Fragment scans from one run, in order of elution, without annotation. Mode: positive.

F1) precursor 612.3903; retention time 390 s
x=81.068 y=6 | x=120.081 y=69 | x=121.083 y=8 | x=161.135 y=8 | x=166.088 y=100 | x=167.090 y=14 | x=201.167 y=7 | x=215.181 y=5 | x=248.128 y=4 | x=321.263 y=12 | x=322.265 y=5 | x=339.270 y=18 | x=340.279 y=4 | x=504.349 y=14 | x=505.350 y=5

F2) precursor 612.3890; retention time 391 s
x=120.080 y=64 | x=121.084 y=4 | x=135.118 y=4 | x=149.097 y=4 | x=149.133 y=4 | x=161.136 y=4 | x=166.087 y=100 | x=167.091 y=9 | x=177.131 y=5 | x=201.165 y=7 | x=215.181 y=7 | x=321.260 y=18 | x=322.268 y=7 | x=339.270 y=20 | x=504.349 y=7 | x=505.354 y=6 | x=522.358 y=4

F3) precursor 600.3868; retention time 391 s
x=91.056 y=4 | x=123.042 y=8 | x=149.134 y=6 | x=154.086 y=12 | x=169.103 y=4 | x=237.106 y=5 | x=314.263 y=4 | x=399.782 y=4 | x=439.231 y=5 | x=492.339 y=7 | x=493.353 y=6 | x=510.358 y=100 | x=511.368 y=18 | x=512.367 y=6

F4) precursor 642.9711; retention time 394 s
x=147.116 y=22 | x=159.116 y=24 | x=161.133 y=33 | x=163.151 y=53 | x=201.166 y=21 | x=233.165 y=22 | x=301.141 y=53 | x=302.146 y=37 | x=321.258 y=43 | x=337.254 y=36 | x=339.274 y=86 | x=340.274 y=17 | x=355.266 y=25 | x=356.298 y=90 | x=357.298 y=34 | x=372.285 y=16 | x=385.311 y=19 | x=396.288 y=16 | x=402.811 y=23 | x=411.306 y=21 | x=411.802 y=17 | x=467.332 y=100 | x=468.330 y=40 | x=486.331 y=20 | x=579.932 y=20 | x=588.935 y=30 | x=589.444 y=26 | x=598.939 y=20

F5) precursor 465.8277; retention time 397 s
x=81.067 y=78 | x=93.068 y=24 | x=95.085 y=38 | x=107.086 y=24 | x=121.101 y=38 | x=133.102 y=25 | x=135.117 y=71 | x=136.076 y=18 | x=147.117 y=32 | x=149.133 y=32 | x=161.133 y=100 | x=163.145 y=18 | x=165.056 y=27 | x=175.150 y=48 | x=177.129 y=23 | x=185.134 y=27 | x=191.146 y=19 | x=199.150 y=19 | x=201.165 y=32 | x=203.144 y=19 | x=215.184 y=21 | x=257.197 y=24 | x=321.261 y=28 | x=322.264 y=20 | x=339.269 y=63 | x=388.768 y=19 | x=430.310 y=23 | x=430.806 y=32

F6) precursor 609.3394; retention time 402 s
x=79.051 y=6 | x=80.946 y=11 | x=113.071 y=5 | x=143.108 y=6 | x=179.071 y=7 | x=209.080 y=5 | x=219.175 y=7 | x=229.113 y=8 | x=251.131 y=6 | x=276.943 y=7 | x=279.213 y=6 | x=337.244 y=6 | x=339.131 y=8 | x=340.276 y=5 | x=355.073 y=7 | x=356.117 y=6 | x=382.315 y=6 | x=434.345 y=7 | x=437.201 y=7 | x=441.312 y=6 | x=470.300 y=6 | x=500.325 y=6 | x=583.334 y=7 | x=589.480 y=6 | x=606.679 y=6 | x=607.338 y=21 | x=607.427 y=6 | x=609.339 y=100

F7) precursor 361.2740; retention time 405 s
x=125.098 y=6 | x=129.057 y=6 | x=133.068 y=7 | x=137.044 y=6 | x=145.070 y=4 | x=149.025 y=8 | x=161.133 y=6 | x=182.890 y=4 | x=184.891 y=12 | x=186.892 y=6 | x=195.121 y=4 | x=201.093 y=35 | x=202.095 y=4 | x=217.042 y=5 | x=229.162 y=3 | x=286.144 y=4 | x=317.242 y=5 | x=359.159 y=6 | x=359.262 y=6 | x=359.377 y=4 | x=361.274 y=100

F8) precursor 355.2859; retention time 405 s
x=77.003 y=23 | x=79.053 y=9 | x=83.083 y=9 | x=85.099 y=8 | x=90.055 y=10 | x=90.973 y=8 | x=101.040 y=8 | x=103.018 y=18 | x=107.084 y=8 | x=109.101 y=17 | x=115.057 y=10 | x=117.037 y=17 | x=119.049 y=9 | x=129.069 y=8 | x=133.072 y=24 | x=133.107 y=9 | x=147.077 y=8 | x=153.054 y=11 | x=155.075 y=12 | x=171.114 y=10 | x=171.133 y=9 | x=177.132 y=8 | x=182.131 y=9 | x=254.149 y=10 | x=285.019 y=11 | x=297.227 y=10 | x=353.320 y=13 | x=355.285 y=100

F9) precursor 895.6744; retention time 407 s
x=132.104 y=28 | x=337.257 y=7 | x=339.266 y=8 | x=355.267 y=7 | x=357.279 y=9 | x=440.356 y=6 | x=468.350 y=14 | x=469.363 y=6 | x=470.323 y=13 | x=485.377 y=10 | x=486.358 y=42 | x=487.359 y=17 | x=805.643 y=5 | x=823.635 y=20 | x=824.633 y=11 | x=825.632 y=6 | x=841.640 y=16 | x=842.650 y=9 | x=859.650 y=19 | x=860.651 y=13 | x=861.645 y=4 | x=877.670 y=19 | x=878.668 y=7 | x=879.671 y=5 | x=892.578 y=100 | x=893.575 y=73 | x=895.672 y=16

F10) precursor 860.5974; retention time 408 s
x=82.944 y=3 | x=115.084 y=3 | x=131.087 y=3 | x=197.088 y=3 | x=235.168 y=3 | x=251.185 y=3 | x=301.276 y=3 | x=323.222 y=3 | x=353.202 y=3 | x=386.277 y=3 | x=454.331 y=3 | x=468.312 y=17 | x=473.321 y=3 | x=479.245 y=4 | x=574.357 y=3 | x=688.909 y=3 | x=695.301 y=3 | x=773.457 y=3 | x=803.415 y=3 | x=805.447 y=6 | x=806.472 y=3 | x=806.587 y=3 | x=827.521 y=3 | x=856.252 y=3 | x=857.178 y=4 | x=858.193 y=5 | x=858.597 y=3 | x=860.598 y=100

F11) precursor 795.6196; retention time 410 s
x=119.081 y=3 | x=132.107 y=3 | x=133.059 y=3 | x=135.072 y=2 | x=147.117 y=4 | x=159.125 y=3 | x=234.084 y=2 | x=235.127 y=3 | x=252.137 y=2 | x=265.117 y=2 | x=337.259 y=6 | x=338.255 y=4 | x=339.141 y=3 | x=355.267 y=44 | x=356.270 y=9 | x=369.129 y=3 | x=373.275 y=19 | x=374.274 y=3 | x=398.281 y=3 | x=444.316 y=2 | x=447.368 y=3 | x=522.371 y=3 | x=542.966 y=3 | x=683.093 y=2 | x=763.538 y=3 | x=777.602 y=3 | x=793.747 y=2 | x=795.621 y=100

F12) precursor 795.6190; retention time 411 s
x=123.038 y=3 | x=173.143 y=6 | x=181.115 y=2 | x=184.896 y=2 | x=199.153 y=3 | x=221.161 y=2 | x=224.127 y=2 | x=239.187 y=2 | x=247.201 y=2 | x=249.202 y=2 | x=261.152 y=2 | x=277.173 y=4 | x=293.145 y=2 | x=319.248 y=3 | x=337.260 y=3 | x=355.262 y=22 | x=356.270 y=3 | x=357.279 y=3 | x=373.278 y=16 | x=374.277 y=3 | x=375.283 y=3 | x=376.353 y=2 | x=399.121 y=2 | x=421.349 y=4 | x=442.279 y=2 | x=473.259 y=2 | x=708.066 y=2 | x=795.626 y=100

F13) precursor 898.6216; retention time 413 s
x=104.052 y=10 | x=132.103 y=9 | x=133.033 y=4 | x=150.059 y=53 | x=175.150 y=4 | x=215.183 y=4 | x=321.260 y=12 | x=339.271 y=23 | x=340.273 y=8 | x=357.284 y=12 | x=358.283 y=4 | x=440.318 y=4 | x=470.365 y=14 | x=471.368 y=6 | x=488.320 y=100 | x=489.324 y=31 | x=490.324 y=7 | x=506.330 y=29 | x=507.337 y=9

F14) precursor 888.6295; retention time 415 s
x=132.099 y=3 | x=211.097 y=2 | x=242.852 y=3 | x=260.211 y=1 | x=271.116 y=2 | x=340.277 y=3 | x=446.905 y=1 | x=460.289 y=2 | x=473.391 y=2 | x=476.285 y=2 | x=494.330 y=5 | x=495.218 y=2 | x=496.348 y=8 | x=497.338 y=2 | x=515.310 y=2 | x=545.239 y=2 | x=650.426 y=2 | x=683.616 y=2 | x=720.507 y=1 | x=815.506 y=2 | x=816.547 y=2 | x=828.535 y=2 | x=832.620 y=1 | x=851.441 y=1 | x=886.621 y=37 | x=888.633 y=100

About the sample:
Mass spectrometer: maXis
Study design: Synthetic mixtures of conjugated bile acids were made by coupling bile acids with amino acids and analysed by LC-MS/MS to build reference spectra. These standards support reverse metabolomics searches of public data. There are no biological groups to compare.
Material: synthetic conjugated bile acid mixture (bile acids CA, CDCA, DCA, HDCA, UDCA, muricholic acids with amino acids)
Run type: standard
Method: maXis Q-ToF LC-MS/MS
Title: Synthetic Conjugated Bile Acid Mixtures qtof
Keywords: bile acids, synthesis, standards
MassIVE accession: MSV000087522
